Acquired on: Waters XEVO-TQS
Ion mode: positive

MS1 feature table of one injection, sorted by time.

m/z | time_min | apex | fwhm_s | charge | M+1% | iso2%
82.964 | 12.60 | 1.1e7 | 17 | - | - | -
179.794 | 12.60 | 1.1e7 | 27 | - | - | -
194.267 | 12.60 | 9.1e6 | 7 | - | - | -
81.171 | 12.62 | 1.4e7 | 47 | - | - | -
391.744 | 12.62 | 1.3e7 | 76 | - | - | -
79.762 | 12.62 | 1.3e7 | 139 | - | - | -
84.629 | 12.62 | 1.2e7 | 11 | - | - | -
106.916 | 12.62 | 1.2e7 | 16 | - | - | -
83.156 | 12.62 | 1.2e7 | 25 | - | - | -
82.708 | 12.62 | 9.9e6 | 6 | - | - | -
214.631 | 12.63 | 1.2e7 | 12 | - | - | -
163.016 | 12.63 | 1.2e7 | 12 | - | - | -
162.824 | 12.63 | 1.1e7 | 13 | - | - | -
149.760 | 12.63 | 1.0e7 | 13 | - | - | -
84.949 | 12.65 | 1.8e7 | 270 | - | - | -
177.105 | 12.65 | 1.4e7 | 181 | - | - | -
194.779 | 12.67 | 1.4e7 | 186 | - | - | -
542.334 | 12.67 | 1.2e7 | 46 | - | - | -
542.590 | 12.68 | 1.1e7 | 11 | - | - | -
542.142 | 12.68 | 1.1e7 | 10 | - | - | -
176.785 | 12.68 | 9.7e6 | 13 | - | - | -
620.187 | 12.70 | 1.6e7 | 12 | - | - | -
620.379 | 12.70 | 1.6e7 | 10 | - | - | -
620.251 | 12.70 | 1.6e7 | 10 | - | - | -
603.989 | 12.70 | 1.3e7 | 14 | - | - | -
79.634 | 12.70 | 1.2e7 | 15 | - | - | -
163.144 | 12.70 | 9.9e6 | 16 | - | - | -
282.060 | 12.70 | 9.9e6 | 9 | - | - | -
620.123 | 12.72 | 1.7e7 | 8 | - | - | -
620.443 | 12.72 | 1.7e7 | 9 | - | - | -
620.507 | 12.72 | 1.6e7 | 9 | - | - | -
619.995 | 12.72 | 1.6e7 | 9 | - | - | -
620.059 | 12.72 | 1.5e7 | 8 | - | - | -
619.867 | 12.72 | 1.3e7 | 6 | - | - | -
135.543 | 12.72 | 1.2e7 | 12 | - | - | -
121.710 | 12.72 | 1.2e7 | 28 | - | - | -
395.586 | 12.72 | 1.1e7 | 15 | - | - | -
620.571 | 12.72 | 1.1e7 | 6 | - | - | -
137.080 | 12.72 | 9.9e6 | 18 | - | - | -
586.191 | 12.73 | 1.5e7 | 254 | - | - | -
117.803 | 12.73 | 1.3e7 | 12 | - | - | -
150.721 | 12.73 | 1.2e7 | 58 | - | - | -
542.526 | 12.73 | 1.1e7 | 7 | - | - | -
542.398 | 12.73 | 1.0e7 | 6 | - | - | -
620.315 | 12.75 | 1.4e7 | 10 | - | - | -
619.931 | 12.75 | 1.3e7 | 7 | - | - | -
84.693 | 12.75 | 1.3e7 | 64 | - | - | -
80.210 | 12.75 | 1.2e7 | 46 | - | - | -
163.080 | 12.75 | 1.2e7 | 15 | - | - | -
95.324 | 12.75 | 1.1e7 | 20 | - | - | -
194.139 | 12.75 | 9.9e6 | 13 | - | - | -
163.208 | 12.75 | 9.8e6 | 12 | - | - | -
113.833 | 12.77 | 1.3e7 | 19 | - | - | -
177.041 | 12.77 | 1.3e7 | 57 | - | - | -
204.513 | 12.77 | 1.3e7 | 13 | - | - | -
194.715 | 12.77 | 1.2e7 | 45 | - | - | -
118.188 | 12.77 | 1.1e7 | 7 | - | - | -
542.206 | 12.78 | 1.2e7 | 16 | - | - | -
663.722 | 12.80 | 1.8e7 | 12 | - | - | -
663.786 | 12.80 | 1.6e7 | 12 | - | - | -
664.362 | 12.80 | 1.5e7 | 9 | - | - | -
663.914 | 12.80 | 1.4e7 | 9 | - | - | -
664.490 | 12.80 | 1.4e7 | 10 | - | - | -
293.521 | 12.80 | 1.2e7 | 16 | - | - | -
664.106 | 12.80 | 1.2e7 | 10 | - | - | -
57.346 | 12.80 | 1.1e7 | 14 | - | - | -
107.172 | 12.80 | 1.0e7 | 8 | - | - | -
664.682 | 12.80 | 9.5e6 | 6 | - | - | -
664.298 | 12.82 | 1.5e7 | 11 | - | - | -
663.850 | 12.82 | 1.4e7 | 11 | - | - | -
664.170 | 12.82 | 1.4e7 | 14 | - | - | -
664.426 | 12.82 | 1.4e7 | 12 | - | - | -
664.554 | 12.82 | 1.4e7 | 9 | - | - | -
663.978 | 12.82 | 1.3e7 | 11 | - | - | -
105.956 | 12.82 | 1.3e7 | 51 | - | - | -
394.690 | 12.82 | 1.2e7 | 14 | - | - | -
205.730 | 12.82 | 1.0e7 | 12 | - | - | -
109.222 | 12.82 | 9.8e6 | 15 | - | - | -
195.099 | 12.83 | 1.7e7 | 320 | - | - | -
662.954 | 12.83 | 1.5e7 | 12 | - | - | -
664.042 | 12.83 | 1.5e7 | 12 | - | - | -
622.236 | 12.83 | 1.4e7 | 24 | - | - | -
106.212 | 12.83 | 1.3e7 | 58 | - | - | -
106.020 | 12.83 | 1.3e7 | 31 | - | - | -
662.890 | 12.83 | 1.2e7 | 8 | - | - | -
81.171 | 12.83 | 1.1e7 | 7 | - | - | -
664.234 | 12.85 | 1.6e7 | 13 | - | - | -
664.618 | 12.85 | 1.3e7 | 9 | - | - | -
114.345 | 12.85 | 1.2e7 | 15 | - | - | -
129.715 | 12.85 | 1.1e7 | 35 | - | - | -
150.656 | 12.85 | 1.1e7 | 19 | - | - | -
105.891 | 12.87 | 1.4e7 | 28 | - | - | -
120.685 | 12.87 | 1.3e7 | 16 | - | - | -
105.763 | 12.87 | 1.3e7 | 16 | - | - | -
106.148 | 12.87 | 1.3e7 | 50 | - | - | -
83.156 | 12.87 | 1.1e7 | 25 | - | - | -
149.824 | 12.87 | 1.0e7 | 10 | - | - | -
177.169 | 12.88 | 1.4e7 | 54 | - | - | -
622.492 | 12.88 | 1.4e7 | 22 | - | - | -
129.843 | 12.88 | 1.3e7 | 113 | - | - | -
622.107 | 12.88 | 1.3e7 | 21 | - | - | -
621.979 | 12.88 | 1.2e7 | 18 | - | - | -
604.373 | 12.88 | 1.1e7 | 20 | - | - | -
158.405 | 12.88 | 1.1e7 | 17 | - | - | -
79.698 | 12.88 | 1.1e7 | 4 | - | - | -
162.952 | 12.88 | 1.0e7 | 16 | - | - | -
282.380 | 12.88 | 9.2e6 | 8 | - | - | -
622.556 | 12.90 | 1.5e7 | 16 | - | - | -
395.522 | 12.90 | 1.4e7 | 99 | - | - | -
69.322 | 12.90 | 1.3e7 | 118 | - | - | -
118.252 | 12.90 | 1.2e7 | 44 | - | - | -
292.753 | 12.90 | 1.1e7 | 11 | - | - | -
621.915 | 12.90 | 1.1e7 | 8 | - | - | -
586.703 | 12.90 | 1.0e7 | 7 | - | - | -
149.952 | 12.90 | 9.7e6 | 6 | - | - | -
106.340 | 12.92 | 1.1e7 | 19 | - | - | -
176.913 | 12.92 | 1.1e7 | 7 | - | - | -
282.252 | 12.92 | 1.0e7 | 19 | - | - | -
194.971 | 12.93 | 1.6e7 | 355 | - | - | -
622.300 | 12.93 | 1.5e7 | 23 | - | - | -
80.914 | 12.93 | 1.2e7 | 59 | - | - | -
604.501 | 12.93 | 9.7e6 | 6 | - | - | -
622.363 | 12.95 | 1.4e7 | 25 | - | - | -
82.708 | 12.95 | 9.8e6 | 7 | - | - | -
106.276 | 12.97 | 1.4e7 | 24 | - | - | -
80.786 | 12.97 | 1.3e7 | 42 | - | - | -
622.620 | 12.97 | 1.2e7 | 10 | - | - | -
105.827 | 12.97 | 1.2e7 | 16 | - | - | -
118.188 | 12.97 | 9.6e6 | 11 | - | - | -
622.171 | 12.98 | 1.2e7 | 24 | - | - | -
117.867 | 12.98 | 1.1e7 | 11 | - | - | -
100.512 | 12.98 | 1.1e7 | 11 | - | - | -
107.236 | 12.98 | 1.0e7 | 16 | - | - | -
106.084 | 13.00 | 1.6e7 | 43 | - | - | -
622.043 | 13.00 | 1.5e7 | 20 | - | - | -
622.428 | 13.00 | 1.4e7 | 26 | - | - | -
282.188 | 13.00 | 1.0e7 | 12 | - | - | -
718.460 | 13.00 | 9.6e6 | 8 | - | - | -
395.586 | 13.02 | 1.0e7 | 19 | - | - | -
150.208 | 13.02 | 9.9e6 | 7 | - | - | -
205.986 | 13.03 | 1.6e7 | 385 | - | - | -
276.745 | 13.03 | 1.1e7 | 27 | - | - | -
585.999 | 13.03 | 1.0e7 | 12 | - | - | -
136.439 | 13.03 | 1.0e7 | 12 | - | - | -
97.310 | 13.05 | 1.3e7 | 96 | - | - | -
542.462 | 13.05 | 1.0e7 | 8 | - | - | -
82.772 | 13.05 | 9.7e6 | 9 | - | - | -
394.690 | 13.07 | 1.4e7 | 19 | - | - | -
80.210 | 13.07 | 1.3e7 | 68 | - | - | -
163.144 | 13.07 | 1.1e7 | 10 | - | - | -
82.900 | 13.07 | 1.0e7 | 16 | - | - | -
219.305 | 13.07 | 9.7e6 | 7 | - | - | -
225.453 | 13.07 | 9.4e6 | 16 | - | - | -
150.144 | 13.08 | 1.2e7 | 15 | - | - | -
194.267 | 13.08 | 1.1e7 | 17 | - | - | -
94.684 | 13.08 | 1.1e7 | 30 | - | - | -
176.785 | 13.08 | 1.1e7 | 11 | - | - | -
179.794 | 13.08 | 1.0e7 | 13 | - | - | -
180.435 | 13.08 | 1.0e7 | 8 | - | - | -
144.445 | 13.08 | 1.0e7 | 10 | - | - | -
107.108 | 13.10 | 1.1e7 | 55 | - | - | -
176.849 | 13.10 | 1.1e7 | 44 | - | - | -
194.011 | 13.10 | 1.0e7 | 15 | - | - | -
94.748 | 13.12 | 1.3e7 | 123 | - | - | -
121.326 | 13.13 | 1.2e7 | 14 | - | - | -
162.952 | 13.13 | 1.1e7 | 10 | - | - | -
123.375 | 13.13 | 9.3e6 | 9 | - | - | -
177.361 | 13.17 | 1.0e7 | 13 | - | - | -
130.356 | 13.17 | 9.3e6 | 10 | - | - | -
114.345 | 13.18 | 1.2e7 | 7 | - | - | -
205.666 | 13.18 | 1.1e7 | 38 | - | - | -
194.139 | 13.18 | 1.1e7 | 18 | - | - | -
194.203 | 13.20 | 1.2e7 | 13 | - | - | -
205.794 | 13.20 | 1.2e7 | 21 | - | - | -
194.651 | 13.20 | 1.0e7 | 25 | - | - | -
79.634 | 13.22 | 1.2e7 | 9 | - | - | -
80.146 | 13.22 | 1.2e7 | 61 | - | - | -
83.220 | 13.22 | 1.1e7 | 16 | - | - | -
604.309 | 13.22 | 1.0e7 | 10 | - | - | -
130.292 | 13.23 | 1.2e7 | 39 | - | - | -
81.299 | 13.23 | 9.7e6 | 7 | - | - | -
515.188 | 13.25 | 1.4e7 | 43 | - | - | -
118.316 | 13.25 | 1.0e7 | 10 | - | - | -
533.499 | 13.27 | 1.3e7 | 42 | - | - | -
81.235 | 13.27 | 1.1e7 | 19 | - | - | -
137.144 | 13.27 | 9.9e6 | 23 | - | - | -
83.092 | 13.28 | 1.2e7 | 14 | - | - | -
129.651 | 13.28 | 1.1e7 | 23 | - | - | -
705.720 | 13.28 | 9.8e6 | 5 | - | - | -
194.331 | 13.28 | 9.5e6 | 12 | - | - | -
205.730 | 13.30 | 1.2e7 | 41 | - | - | -
165.642 | 13.30 | 1.2e7 | 9 | - | - | -
176.785 | 13.30 | 1.2e7 | 8 | - | - | -
532.923 | 13.32 | 1.6e7 | 59 | - | - | -
532.987 | 13.32 | 1.5e7 | 49 | - | - | -
79.698 | 13.32 | 1.2e7 | 65 | - | - | -
162.888 | 13.32 | 1.2e7 | 21 | - | - | -
117.867 | 13.32 | 9.8e6 | 21 | - | - | -
533.115 | 13.33 | 1.5e7 | 45 | - | - | -
533.307 | 13.33 | 1.4e7 | 46 | - | - | -
